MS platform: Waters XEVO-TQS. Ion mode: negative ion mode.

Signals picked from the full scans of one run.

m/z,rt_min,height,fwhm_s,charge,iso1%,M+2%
141.161,4.63,1.3e8,13,-,-,-
387.120,4.63,1.3e8,8,-,-,-
386.416,4.63,1.3e8,8,-,-,-
386.480,4.63,1.3e8,8,-,-,-
386.544,4.63,1.3e8,8,-,-,-
386.608,4.63,1.3e8,8,-,-,-
386.672,4.63,1.3e8,8,-,-,-
386.800,4.63,1.3e8,8,-,-,-
386.864,4.63,1.3e8,8,-,-,-
386.928,4.63,1.3e8,8,-,-,-
386.992,4.63,1.3e8,8,-,-,-
387.056,4.63,1.3e8,11,-,-,-
304.540,4.63,1.3e8,8,-,-,-
304.668,4.63,1.3e8,8,-,-,-
304.732,4.63,1.3e8,13,-,-,-
304.860,4.63,1.3e8,8,-,-,-
304.924,4.63,1.3e8,8,-,-,-
304.988,4.63,1.3e8,8,-,-,-
305.052,4.63,1.3e8,8,-,-,-
304.796,4.63,1.3e8,8,-,-,-
550.864,4.63,1.3e8,8,-,-,-
550.800,4.63,1.3e8,8,-,-,-
550.736,4.63,1.3e8,8,-,-,-
550.672,4.63,1.3e8,8,-,-,-
550.608,4.63,1.3e8,8,-,-,-
140.649,4.63,1.3e8,13,-,-,-
550.544,4.63,1.3e8,8,-,-,-
550.416,4.63,1.3e8,8,-,-,-
140.713,4.63,1.3e8,13,-,-,-
140.777,4.63,1.3e8,13,-,-,-
469.249,4.63,1.3e8,8,-,-,-
469.185,4.63,1.3e8,8,-,-,-
140.841,4.63,1.3e8,13,-,-,-
469.121,4.63,1.3e8,8,-,-,-
469.057,4.63,1.3e8,8,-,-,-
140.905,4.63,1.3e8,13,-,-,-
550.928,4.63,1.3e8,8,-,-,-
714.726,4.63,1.3e8,8,-,-,-
714.662,4.63,1.3e8,8,-,-,-
714.598,4.63,1.3e8,8,-,-,-
714.470,4.63,1.3e8,8,-,-,-
633.052,4.63,1.3e8,8,-,-,-
632.924,4.63,1.3e8,8,-,-,-
632.860,4.63,1.3e8,8,-,-,-
632.796,4.63,1.3e8,8,-,-,-
632.732,4.63,1.3e8,8,-,-,-
632.668,4.63,1.3e8,8,-,-,-
632.604,4.63,1.3e8,8,-,-,-
632.540,4.63,1.3e8,8,-,-,-
632.412,4.63,1.3e8,8,-,-,-
551.056,4.63,1.3e8,8,-,-,-
550.992,4.63,1.3e8,8,-,-,-
387.184,4.63,1.3e8,8,-,-,-
468.801,4.63,1.3e8,8,-,-,-
468.737,4.63,1.3e8,8,-,-,-
141.097,4.63,1.3e8,13,-,-,-
468.417,4.63,1.3e8,8,-,-,-
468.993,4.63,1.3e8,8,-,-,-
141.033,4.63,1.3e8,13,-,-,-
468.545,4.63,1.3e8,8,-,-,-
468.609,4.63,1.3e8,8,-,-,-
468.481,4.63,1.3e8,8,-,-,-
468.865,4.63,1.3e8,8,-,-,-
387.312,4.63,1.3e8,8,-,-,-
468.929,4.63,1.3e8,8,-,-,-
387.248,4.63,1.3e8,8,-,-,-
468.673,4.63,1.3e8,8,-,-,-
140.969,4.63,1.3e8,13,-,-,-
550.352,4.63,1.3e8,8,-,-,-
796.527,4.63,1.3e8,8,-,-,-
305.116,4.63,1.3e8,8,-,-,-
305.180,4.63,1.3e8,11,-,-,-
304.604,4.63,1.3e8,8,-,-,-
468.353,4.63,1.3e8,8,-,-,-
551.248,4.63,1.3e8,8,-,-,-
304.476,4.63,1.3e8,8,-,-,-
140.585,4.63,1.3e8,13,-,-,-
551.312,4.63,1.3e8,8,-,-,-
141.289,4.63,1.3e8,11,-,-,-
305.244,4.63,1.2e8,11,-,-,-
386.352,4.63,1.2e8,8,-,-,-
140.521,4.63,1.2e8,13,-,-,-
633.308,4.63,1.2e8,8,-,-,-
387.376,4.63,1.1e8,8,-,-,-
632.284,4.63,1.1e8,8,-,-,-
305.308,4.63,1.0e8,11,-,-,-
551.376,4.63,8.9e7,8,-,-,-
141.353,4.63,8.5e7,11,-,-,-
304.412,4.63,8.4e7,8,-,-,-
387.440,4.63,8.1e7,8,-,-,-
140.457,4.63,7.9e7,13,-,-,-
305.372,4.63,6.3e7,13,-,-,-
387.504,4.63,5.3e7,8,-,-,-
550.224,4.63,4.8e7,8,-,-,-
222.916,4.63,4.6e7,8,-,-,-
222.852,4.63,4.5e7,8,-,-,-
222.980,4.63,4.4e7,8,-,-,-
223.044,4.63,4.3e7,8,-,-,-
387.632,4.63,4.2e7,8,-,-,-
387.824,4.63,4.1e7,8,-,-,-
387.760,4.63,4.0e7,8,-,-,-
223.172,4.63,3.9e7,8,-,-,-
223.108,4.63,3.8e7,8,-,-,-
222.788,4.63,3.8e7,8,-,-,-
305.436,4.63,3.8e7,11,-,-,-
388.016,4.63,3.8e7,8,-,-,-
304.348,4.63,3.6e7,8,-,-,-
387.696,4.63,3.6e7,8,-,-,-
222.724,4.63,3.4e7,8,-,-,-
388.144,4.63,3.4e7,8,-,-,-
222.660,4.63,3.2e7,8,-,-,-
223.237,4.63,3.1e7,8,-,-,-
140.393,4.63,3.0e7,13,-,-,-
141.417,4.63,2.9e7,16,-,-,-
222.596,4.63,2.8e7,8,-,-,-
305.500,4.63,2.7e7,13,-,-,-
223.301,4.63,2.4e7,13,-,-,-
222.532,4.63,2.4e7,8,-,-,-
222.468,4.63,2.2e7,8,-,-,-
306.012,4.63,1.9e7,11,-,-,-
305.564,4.63,1.8e7,13,-,-,-
306.076,4.63,1.7e7,16,-,-,-
59.274,4.63,1.6e7,277,-,-,-
223.365,4.63,1.6e7,11,-,-,-
305.628,4.63,1.6e7,11,-,-,-
305.948,4.63,1.6e7,11,-,-,-
305.756,4.63,1.5e7,11,-,-,-
305.692,4.63,1.5e7,13,-,-,-
305.820,4.63,1.5e7,13,-,-,-
141.994,4.63,1.4e7,16,-,-,-
305.884,4.63,1.4e7,11,-,-,-
58.506,4.63,1.4e7,192,-,-,-
142.058,4.63,1.2e7,8,-,-,-
141.802,4.63,1.1e7,11,-,-,-
141.674,4.63,1.0e7,13,-,-,-
141.866,4.63,9.6e6,8,-,-,-
141.930,4.63,9.4e6,13,-,-,-
142.250,4.63,8.9e6,11,-,-,-
141.738,4.63,8.9e6,11,-,-,-
222.404,4.63,8.4e6,8,-,-,-
142.186,4.63,8.3e6,11,-,-,-
738.537,4.67,1.4e7,11,-,-,-
738.409,4.67,1.3e7,11,-,-,-
738.793,4.67,1.2e7,11,-,-,-
738.857,4.67,1.1e7,11,-,-,-
656.991,4.67,1.1e7,11,-,-,-
656.671,4.67,9.9e6,13,-,-,-
656.863,4.67,9.6e6,11,-,-,-
657.055,4.67,9.3e6,11,-,-,-
738.921,4.67,9.0e6,11,-,-,-
574.675,4.67,8.5e6,11,-,-,-
123.939,4.81,9.7e6,76,-,-,-
255.182,4.81,8.5e6,161,-,-,-
123.875,4.81,8.2e6,82,-,-,-
125.924,4.81,8.1e6,74,-,-,-
114.976,4.85,3.0e7,179,-,-,-
114.784,4.85,2.7e7,169,-,-,-
114.656,4.85,2.4e7,174,-,-,-
114.592,4.85,2.0e7,184,-,-,-
203.710,4.85,1.9e7,140,-,-,-
114.528,4.85,1.8e7,184,-,-,-
205.951,4.85,1.8e7,97,-,-,-
206.079,4.85,1.7e7,126,-,-,-
205.567,4.85,1.6e7,142,-,-,-
206.015,4.85,1.5e7,121,-,-,-
205.759,4.85,1.5e7,134,-,-,-
205.631,4.85,1.4e7,129,-,-,-
203.326,4.85,1.1e7,90,-,-,-
212.865,4.85,1.0e7,34,-,-,-
212.737,4.85,9.6e6,61,-,-,-
124.003,4.85,8.8e6,79,-,-,-
125.796,4.85,8.5e6,66,-,-,-
123.811,4.85,8.4e6,95,-,-,-
125.732,4.85,8.1e6,82,-,-,-
125.988,4.85,8.0e6,82,-,-,-
203.774,4.89,1.8e7,142,-,-,-
204.030,4.89,1.7e7,129,-,-,-
203.902,4.89,1.6e7,126,-,-,-
203.838,4.89,1.6e7,166,-,-,-
203.646,4.89,1.6e7,171,-,-,-
205.887,4.89,1.5e7,174,-,-,-
203.454,4.89,1.4e7,90,-,-,-
203.518,4.89,1.3e7,90,-,-,-
214.658,4.89,1.1e7,53,-,-,-
214.978,4.89,1.0e7,55,-,-,-
214.530,4.89,9.6e6,74,-,-,-
204.159,4.89,9.5e6,174,-,-,-
214.786,4.89,9.5e6,92,-,-,-
205.375,4.89,9.4e6,163,-,-,-
214.594,4.89,8.9e6,103,-,-,-
214.850,4.89,8.9e6,79,-,-,-
212.673,4.89,8.2e6,100,-,-,-
214.402,4.89,8.0e6,79,-,-,-
206.143,4.98,9.9e6,145,-,-,-
217.027,5.03,2.0e7,82,-,-,-
204.095,5.03,1.4e7,145,-,-,-
205.439,5.03,1.0e7,153,-,-,-
282.774,5.07,8.8e6,97,-,-,-
214.722,5.16,1.1e7,82,-,-,-
212.801,5.16,8.5e6,82,-,-,-
203.966,5.20,1.7e7,163,-,-,-
216.899,5.20,1.6e7,92,-,-,-
203.582,5.20,1.4e7,126,-,-,-
283.030,5.25,9.9e6,132,-,-,-
216.450,5.25,9.1e6,82,-,-,-
124.067,5.29,9.1e6,90,-,-,-
255.054,5.33,9.1e6,153,-,-,-
205.695,5.42,1.3e7,190,-,-,-
115.040,5.60,2.4e7,177,-,-,-
115.232,5.60,1.3e7,198,-,-,-
205.823,5.64,1.5e7,158,-,-,-
211.201,5.64,1.1e7,11,-,-,-
214.914,5.73,9.8e6,82,-,-,-
205.503,5.77,1.4e7,142,-,-,-
203.390,5.86,1.0e7,121,-,-,-
215.042,6.04,8.6e6,84,-,-,-
116.961,6.87,3.7e7,11,-,-,-
117.089,6.87,3.5e7,11,-,-,-
117.025,6.87,3.5e7,11,-,-,-
116.833,6.87,3.4e7,11,-,-,-
116.704,6.87,3.4e7,11,-,-,-
117.153,6.87,3.1e7,11,-,-,-
116.769,6.87,3.0e7,11,-,-,-
116.897,6.87,2.8e7,13,-,-,-
117.217,6.87,2.7e7,11,-,-,-
116.640,6.87,2.6e7,13,-,-,-
116.576,6.87,1.9e7,16,-,-,-
116.512,6.87,1.7e7,16,-,-,-
117.281,6.87,1.6e7,11,-,-,-
116.448,6.87,1.2e7,16,-,-,-
117.345,6.87,1.2e7,11,-,-,-
117.153,7.13,3.9e7,11,-,-,-
117.089,7.13,3.2e7,11,-,-,-
117.217,7.13,2.7e7,11,-,-,-
117.281,7.13,2.1e7,11,-,-,-
117.345,7.13,1.4e7,11,-,-,-
175.093,7.75,1.3e7,11,-,-,-
96.345,7.75,8.3e6,11,-,-,-
96.921,7.79,4.5e7,8,-,-,-
96.857,7.79,4.1e7,11,-,-,-
96.985,7.79,4.0e7,11,-,-,-
97.113,7.79,3.7e7,11,-,-,-
96.793,7.79,3.7e7,11,-,-,-
97.049,7.79,3.6e7,11,-,-,-
96.665,7.79,3.5e7,11,-,-,-
96.729,7.79,3.4e7,11,-,-,-
97.177,7.79,3.4e7,11,-,-,-
96.601,7.79,3.2e7,11,-,-,-
96.537,7.79,2.7e7,11,-,-,-
96.473,7.79,2.4e7,8,-,-,-
97.241,7.79,2.2e7,11,-,-,-
96.409,7.79,1.7e7,11,-,-,-
174.965,7.79,1.4e7,8,-,-,-
175.029,7.79,1.3e7,13,-,-,-
174.773,7.79,1.3e7,11,-,-,-
97.305,7.79,1.2e7,13,-,-,-
174.837,7.79,1.2e7,11,-,-,-
194.876,7.79,8.5e6,13,-,-,-
96.857,8.01,3.5e7,8,-,-,-
96.793,8.01,2.8e7,11,-,-,-
97.113,8.01,2.8e7,11,-,-,-
78.802,8.01,2.7e7,11,-,-,-
96.921,8.01,2.7e7,11,-,-,-
97.049,8.01,2.7e7,11,-,-,-
96.985,8.01,2.7e7,13,-,-,-
96.729,8.01,2.7e7,11,-,-,-
78.610,8.01,2.4e7,13,-,-,-
97.177,8.01,2.4e7,11,-,-,-
96.601,8.01,2.2e7,11,-,-,-
96.473,8.01,2.0e7,11,-,-,-
96.537,8.01,2.0e7,13,-,-,-
96.409,8.01,1.2e7,8,-,-,-
78.738,8.06,2.6e7,11,-,-,-
96.665,8.06,2.4e7,11,-,-,-
79.122,8.06,2.4e7,11,-,-,-
78.546,8.06,2.3e7,13,-,-,-
78.994,8.06,2.3e7,11,-,-,-
78.866,8.06,2.2e7,11,-,-,-
79.058,8.06,2.1e7,11,-,-,-
97.241,8.06,1.4e7,13,-,-,-
325.025,8.14,9.8e6,16,-,-,-
324.897,8.14,9.2e6,18,-,-,-
196.796,8.23,3.5e7,8,-,-,-
196.988,8.23,3.1e7,8,-,-,-
196.860,8.23,3.1e7,11,-,-,-
196.924,8.23,3.1e7,8,-,-,-
196.732,8.23,2.9e7,8,-,-,-
197.052,8.23,2.6e7,8,-,-,-
196.668,8.23,2.5e7,11,-,-,-
196.604,8.23,2.3e7,18,-,-,-
196.476,8.23,2.1e7,11,-,-,-
197.180,8.23,1.9e7,16,-,-,-
196.540,8.23,1.8e7,13,-,-,-
197.244,8.23,1.7e7,18,-,-,-
196.412,8.23,1.2e7,8,-,-,-
190.970,8.23,8.5e6,16,-,-,-
190.842,8.23,8.1e6,18,-,-,-
338.917,11.31,1.3e7,198,-,-,-
339.301,11.53,1.3e7,179,-,-,-
296.858,11.83,8.4e6,174,-,-,-
